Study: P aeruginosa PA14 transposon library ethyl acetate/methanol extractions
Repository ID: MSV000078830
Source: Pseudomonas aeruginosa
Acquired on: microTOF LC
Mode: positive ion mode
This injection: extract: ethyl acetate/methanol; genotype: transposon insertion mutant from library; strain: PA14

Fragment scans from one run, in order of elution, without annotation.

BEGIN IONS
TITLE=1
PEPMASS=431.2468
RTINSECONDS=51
70.065 134
145.092 118
152.105 102
155.105 109
181.094 105
187.152 246
188.069 102
207.057 128
217.121 999
218.121 230
229.143 109
245.164 112
300.035 109
387.199 96
END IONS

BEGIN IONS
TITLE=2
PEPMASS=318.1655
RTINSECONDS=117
70.064 199
84.079 283
120.078 387
125.070 145
130.066 146
147.112 187
153.103 354
181.094 146
217.131 155
227.118 700
244.161 230
255.117 175
300.172 999
301.170 521
END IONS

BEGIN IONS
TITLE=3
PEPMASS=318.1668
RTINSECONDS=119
70.060 97
84.079 194
120.080 162
125.072 125
129.098 75
130.069 87
147.118 78
203.120 94
217.133 117
227.117 317
244.165 209
255.115 137
300.171 999
301.168 164
END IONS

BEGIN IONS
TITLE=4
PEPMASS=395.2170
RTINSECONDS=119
70.063 206
86.094 112
110.071 999
155.092 633
181.096 180
208.108 137
217.117 544
221.106 188
248.113 134
249.095 343
266.126 905
267.129 177
345.166 137
363.175 129
END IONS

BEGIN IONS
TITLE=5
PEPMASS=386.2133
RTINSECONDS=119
70.063 119
129.096 105
169.131 113
183.148 999
184.165 108
189.122 121
197.073 108
211.151 150
215.137 214
216.130 111
219.105 111
257.160 105
259.126 97
286.174 635
END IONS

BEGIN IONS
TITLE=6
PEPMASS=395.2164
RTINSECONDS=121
70.062 168
110.070 999
116.070 129
155.093 425
211.140 111
217.119 503
235.115 131
238.125 135
249.098 205
266.125 626
267.129 211
314.174 197
328.140 140
363.172 123
END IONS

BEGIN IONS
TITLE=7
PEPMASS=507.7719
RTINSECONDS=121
110.071 182
191.082 183
213.124 126
217.118 999
237.113 162
266.124 258
314.171 522
345.170 127
346.153 140
363.175 321
445.225 108
473.234 115
474.213 170
491.239 124
END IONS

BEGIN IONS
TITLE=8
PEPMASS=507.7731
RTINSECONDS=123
110.071 248
155.091 154
191.081 233
209.092 150
217.119 999
237.114 157
266.126 375
314.172 571
328.183 201
345.165 236
346.155 228
363.175 356
473.226 202
474.210 398
END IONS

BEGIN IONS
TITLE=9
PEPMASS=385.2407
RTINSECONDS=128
86.096 117
110.069 158
127.085 110
155.083 582
169.128 197
211.140 108
215.140 999
217.137 87
226.155 112
230.157 124
244.103 110
272.158 151
273.165 197
346.156 126
END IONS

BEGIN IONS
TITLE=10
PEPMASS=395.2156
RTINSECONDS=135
70.064 226
110.072 759
116.075 190
123.058 161
155.092 524
181.098 161
183.149 226
217.120 396
226.147 161
229.157 363
249.104 404
266.128 999
267.126 270
363.184 170
END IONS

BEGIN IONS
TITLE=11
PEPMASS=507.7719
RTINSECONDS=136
110.070 521
183.148 210
191.083 218
199.103 279
213.125 378
217.119 999
244.131 237
266.122 516
272.134 193
314.173 958
345.159 276
346.151 395
363.179 756
474.215 466
END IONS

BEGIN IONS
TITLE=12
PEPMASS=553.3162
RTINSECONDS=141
116.065 147
167.085 131
183.148 364
195.079 221
211.143 389
212.102 354
229.154 999
244.128 626
245.118 256
309.142 288
325.184 161
343.203 219
440.246 684
553.323 168
END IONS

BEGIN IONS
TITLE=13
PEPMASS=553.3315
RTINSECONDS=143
167.085 107
183.148 116
211.143 352
212.107 401
229.157 999
230.150 194
244.130 155
308.163 118
309.147 202
325.188 409
326.201 174
343.201 143
440.243 267
553.336 138
END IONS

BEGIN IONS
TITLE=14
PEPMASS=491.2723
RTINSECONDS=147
70.061 47
116.068 38
136.075 174
183.150 34
190.121 31
211.149 42
229.155 999
230.158 75
233.131 27
235.146 167
236.143 27
245.127 34
261.124 28
263.138 51
END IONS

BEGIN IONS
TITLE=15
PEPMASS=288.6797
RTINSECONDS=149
70.064 247
86.091 154
95.059 88
110.070 999
111.069 117
116.071 176
132.084 90
145.054 210
178.135 609
180.147 97
206.132 99
223.155 730
224.156 152
251.150 360
END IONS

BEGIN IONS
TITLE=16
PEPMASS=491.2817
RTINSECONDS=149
70.065 38
98.058 38
120.081 80
154.071 107
211.145 45
217.133 108
227.106 72
229.154 151
233.128 59
235.145 55
245.128 999
246.130 184
247.047 53
344.181 40
END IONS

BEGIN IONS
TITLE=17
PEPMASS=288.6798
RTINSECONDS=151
70.062 87
83.058 51
86.094 82
93.042 52
110.070 999
111.074 47
116.071 111
178.133 485
179.136 81
183.149 46
223.155 474
224.156 112
234.127 44
251.151 154
END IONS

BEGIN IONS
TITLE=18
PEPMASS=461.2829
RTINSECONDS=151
70.063 139
169.133 438
195.112 102
197.125 125
229.156 115
244.155 70
251.141 78
256.149 66
263.138 999
264.140 217
360.195 414
361.191 150
374.130 79
386.159 67
END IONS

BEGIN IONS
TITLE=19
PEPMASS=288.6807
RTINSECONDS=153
70.063 83
86.093 39
93.044 49
95.058 55
110.071 999
111.074 64
116.071 148
178.133 453
179.134 55
183.144 41
206.127 75
223.156 375
224.161 51
251.152 144
END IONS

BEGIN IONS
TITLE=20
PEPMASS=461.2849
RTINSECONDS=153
70.065 110
120.078 87
166.078 173
169.134 199
195.113 121
229.150 87
263.140 999
264.147 167
319.224 91
348.187 110
349.187 89
360.193 467
361.189 97
364.218 110
END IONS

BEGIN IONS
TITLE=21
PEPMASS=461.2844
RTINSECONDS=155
70.060 165
120.078 177
169.130 167
197.130 187
204.005 103
217.135 111
223.154 111
229.153 121
263.139 999
264.142 246
360.192 866
361.194 199
364.216 172
414.220 106
END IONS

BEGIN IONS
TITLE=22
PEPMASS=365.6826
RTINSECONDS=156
70.064 327
84.079 166
104.056 224
130.085 130
137.053 119
147.111 324
167.081 999
175.118 97
195.079 138
215.085 100
217.134 448
218.138 127
244.166 899
246.129 177
END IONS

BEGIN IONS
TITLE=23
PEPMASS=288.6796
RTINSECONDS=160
70.062 113
83.065 97
95.062 77
110.072 999
111.056 102
116.070 216
138.070 102
156.072 86
178.133 589
183.145 91
219.114 113
223.155 244
224.157 80
251.154 205
END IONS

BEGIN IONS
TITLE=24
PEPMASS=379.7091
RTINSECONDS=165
70.063 359
72.079 304
120.081 314
141.104 189
143.119 351
171.109 306
183.111 314
199.105 386
217.131 999
218.141 299
227.104 301
229.117 381
245.128 508
344.190 162
END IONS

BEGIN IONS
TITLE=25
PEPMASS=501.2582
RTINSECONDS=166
70.061 298
120.082 169
155.079 592
183.149 443
213.089 530
217.133 252
229.097 228
230.113 999
233.131 289
245.127 177
261.123 328
301.192 168
337.222 371
338.227 186
END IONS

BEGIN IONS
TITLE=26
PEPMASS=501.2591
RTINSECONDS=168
70.064 245
155.081 752
183.148 209
184.076 262
213.085 535
217.136 270
229.097 373
230.113 999
231.118 264
233.128 289
245.130 225
261.125 344
301.190 213
337.222 432
END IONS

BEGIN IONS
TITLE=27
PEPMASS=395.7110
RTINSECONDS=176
70.065 249
119.047 227
136.072 504
137.077 172
155.085 380
217.136 999
229.153 466
233.132 437
245.131 941
246.132 198
261.122 354
286.175 163
290.147 150
334.107 156
END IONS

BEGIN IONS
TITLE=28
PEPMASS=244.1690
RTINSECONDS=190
156.128 56
158.061 52
159.069 350
160.071 75
161.113 60
163.109 63
172.075 184
173.083 58
184.071 196
185.089 146
186.085 111
213.099 56
242.154 115
244.170 999
END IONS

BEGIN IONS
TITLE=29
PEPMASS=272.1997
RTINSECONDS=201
116.047 81
159.068 264
160.071 68
168.088 98
172.074 358
173.076 91
178.049 62
183.068 75
184.073 254
185.074 137
186.092 114
198.092 101
270.179 394
272.198 999
END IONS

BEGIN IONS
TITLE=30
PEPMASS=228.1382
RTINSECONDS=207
102.966 77
107.042 62
143.996 64
158.045 88
159.068 236
168.083 141
170.052 73
172.078 135
180.068 94
184.075 999
185.084 598
186.087 300
187.109 126
228.136 427
END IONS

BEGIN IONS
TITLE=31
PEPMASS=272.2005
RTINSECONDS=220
131.002 25
140.046 25
145.054 34
159.067 256
160.068 132
172.074 190
173.074 59
184.073 163
185.081 232
186.087 58
198.085 39
214.992 27
270.186 241
272.200 999
END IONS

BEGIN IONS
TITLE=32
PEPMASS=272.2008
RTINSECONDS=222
159.069 266
160.072 132
168.082 128
169.064 41
170.060 29
172.078 289
173.091 35
184.075 287
185.083 132
186.084 35
187.091 37
198.092 97
270.184 542
272.201 999
END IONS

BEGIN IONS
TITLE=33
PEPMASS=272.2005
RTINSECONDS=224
131.068 52
159.067 539
160.070 113
168.081 79
172.077 279
173.078 114
184.075 428
185.082 262
186.090 84
188.060 33
198.094 115
216.181 32
270.188 481
272.201 999
END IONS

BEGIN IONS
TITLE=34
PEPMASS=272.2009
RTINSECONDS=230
146.055 21
159.067 376
160.071 44
168.082 24
172.076 197
173.079 39
174.089 35
184.074 346
185.080 186
186.092 92
187.100 29
198.089 23
270.185 360
272.201 999
END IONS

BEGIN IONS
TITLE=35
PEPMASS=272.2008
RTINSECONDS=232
130.070 22
159.069 259
160.071 72
168.079 31
169.081 24
172.074 154
173.078 22
174.090 18
184.075 289
185.081 153
186.088 83
205.893 13
270.186 391
272.202 999
END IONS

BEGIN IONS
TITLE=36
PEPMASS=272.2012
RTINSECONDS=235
159.068 358
160.072 56
161.072 14
168.080 56
170.060 20
172.075 145
183.068 20
184.075 277
185.082 186
186.087 72
187.090 41
198.096 15
270.185 350
272.201 999
END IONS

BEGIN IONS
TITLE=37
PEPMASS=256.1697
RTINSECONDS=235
91.056 257
120.043 202
159.067 999
160.075 386
168.030 251
172.077 533
173.074 441
174.090 233
184.073 772
186.098 257
190.973 190
200.068 245
227.073 215
256.171 466
END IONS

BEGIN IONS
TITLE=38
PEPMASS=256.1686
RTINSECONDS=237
86.102 106
123.023 97
146.054 92
159.064 999
160.079 63
161.016 77
172.072 63
175.059 60
183.111 63
184.077 368
185.079 162
186.060 77
187.083 65
238.116 75
END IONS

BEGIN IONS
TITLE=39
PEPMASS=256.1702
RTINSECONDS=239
120.050 421
156.917 505
158.053 831
159.069 999
160.071 361
172.073 963
173.007 385
174.064 361
176.953 457
184.072 879
185.083 530
186.060 770
241.145 409
256.171 457
END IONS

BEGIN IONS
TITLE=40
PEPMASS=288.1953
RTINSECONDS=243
127.042 76
159.067 142
162.053 161
172.076 83
175.068 130
184.076 146
186.056 68
198.093 102
199.097 144
201.075 92
214.105 76
226.200 94
286.182 298
288.194 999
END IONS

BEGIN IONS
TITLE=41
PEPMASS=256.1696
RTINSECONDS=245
105.027 75
146.061 150
158.061 89
159.066 810
168.080 133
170.085 78
172.074 450
173.086 83
180.935 103
182.094 233
184.074 585
185.084 408
186.058 402
256.170 999
END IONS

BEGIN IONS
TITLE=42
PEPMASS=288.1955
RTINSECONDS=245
117.052 81
159.068 108
173.058 84
174.051 141
175.063 244
176.061 101
184.075 115
188.066 98
198.096 206
199.093 165
270.190 110
273.184 74
286.181 247
288.194 999
END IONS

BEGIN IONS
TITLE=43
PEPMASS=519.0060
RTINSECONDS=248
169.081 53
256.166 109
258.183 41
260.165 999
261.168 111
322.169 53
326.105 53
334.002 55
420.876 55
429.841 72
432.117 62
END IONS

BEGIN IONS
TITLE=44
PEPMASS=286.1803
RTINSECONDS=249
158.057 469
159.066 362
167.073 163
172.080 376
183.068 242
184.070 534
186.055 297
198.090 404
200.074 423
212.104 172
214.077 172
254.937 172
284.199 525
286.182 999
END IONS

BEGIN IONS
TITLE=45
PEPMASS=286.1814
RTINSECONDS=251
159.066 449
160.074 400
173.083 280
175.062 579
183.068 280
184.075 690
186.075 217
187.056 212
188.072 232
198.090 473
212.104 280
232.921 198
284.196 256
286.180 999
END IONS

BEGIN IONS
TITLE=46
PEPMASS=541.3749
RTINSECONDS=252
188.988 45
270.186 954
271.188 429
272.201 999
273.208 139
274.207 84
278.956 43
285.822 49
293.229 49
341.829 64
384.733 80
402.218 68
435.024 80
481.175 45
END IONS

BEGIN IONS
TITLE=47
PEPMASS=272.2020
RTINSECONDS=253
130.064 11
159.068 303
160.072 53
168.080 56
172.076 205
173.081 50
174.088 11
184.076 302
185.081 190
186.087 68
187.090 8
198.091 20
270.186 438
272.202 999
END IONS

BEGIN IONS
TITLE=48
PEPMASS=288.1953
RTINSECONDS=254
146.061 116
147.064 60
159.066 113
162.052 114
172.078 151
175.062 247
176.069 79
183.067 77
184.077 170
186.061 87
188.066 64
198.090 44
286.188 158
288.196 999
END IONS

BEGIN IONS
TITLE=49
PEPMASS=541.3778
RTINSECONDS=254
172.069 40
266.951 54
270.184 999
271.191 194
272.107 42
272.200 811
273.208 226
307.020 46
321.677 49
350.223 42
402.409 72
451.488 39
492.878 42
507.504 42
END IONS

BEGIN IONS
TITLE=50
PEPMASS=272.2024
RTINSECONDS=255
130.065 15
158.060 10
159.068 289
160.072 39
168.080 41
172.075 185
173.082 39
183.070 11
184.076 327
185.082 176
186.089 64
198.094 13
270.186 414
272.202 999
END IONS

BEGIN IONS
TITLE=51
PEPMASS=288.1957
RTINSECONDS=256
130.069 100
146.059 86
158.060 68
159.067 196
162.055 61
172.075 67
175.060 193
176.061 62
184.072 113
186.062 120
188.074 78
199.091 59
286.178 197
288.196 999
END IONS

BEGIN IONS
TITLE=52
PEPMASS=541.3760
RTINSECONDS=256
151.087 31
185.077 36
270.185 932
270.787 37
271.193 235
271.763 35
272.079 36
272.201 999
273.203 110
424.965 28
433.495 32
443.989 31
451.495 29
488.233 29
END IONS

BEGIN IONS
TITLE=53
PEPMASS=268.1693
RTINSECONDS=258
158.059 21
159.067 243
160.073 33
168.081 154
170.065 14
172.075 168
173.082 38
184.075 999
185.082 549
186.089 110
198.090 81
199.096 25
212.105 28
268.170 24
END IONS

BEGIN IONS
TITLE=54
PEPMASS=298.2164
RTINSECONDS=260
159.071 441
172.078 500
174.975 80
184.073 175
185.074 61
186.055 80
188.988 75
196.081 99
210.100 82
212.095 80
224.144 68
240.146 73
296.200 187
298.216 999
END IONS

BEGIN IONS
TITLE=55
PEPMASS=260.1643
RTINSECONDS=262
130.063 35
140.054 33
146.053 63
147.069 97
148.071 34
164.047 43
174.049 36
175.063 446
176.064 88
186.059 126
188.074 121
200.071 76
258.153 268
260.166 999
END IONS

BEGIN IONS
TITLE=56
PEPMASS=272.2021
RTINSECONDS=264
130.065 11
158.059 12
159.068 266
160.072 47
168.081 41
172.075 156
173.080 43
184.076 282
185.082 176
186.090 51
198.092 19
214.122 8
270.187 328
272.203 999
END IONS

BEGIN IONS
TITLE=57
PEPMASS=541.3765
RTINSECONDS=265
166.045 18
185.083 19
201.129 20
257.150 20
270.183 999
271.187 219
272.201 634
273.203 60
274.165 19
277.999 19
319.873 22
366.830 22
377.453 21
401.234 21
END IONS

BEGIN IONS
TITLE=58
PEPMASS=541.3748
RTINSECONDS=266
172.071 11
184.075 16
185.083 19
186.087 19
270.186 999
271.189 198
272.202 752
273.206 128
END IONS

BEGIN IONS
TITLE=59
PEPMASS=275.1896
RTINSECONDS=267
159.067 183
160.071 171
161.074 18
172.075 89
173.079 69
186.091 13
272.201 332
273.206 999
END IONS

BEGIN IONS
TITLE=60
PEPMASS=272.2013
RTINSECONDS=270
145.053 14
159.068 280
160.070 39
168.078 14
169.087 14
172.076 156
173.080 30
175.061 21
184.076 280
185.084 168
186.088 50
198.093 25
270.184 386
272.201 999
END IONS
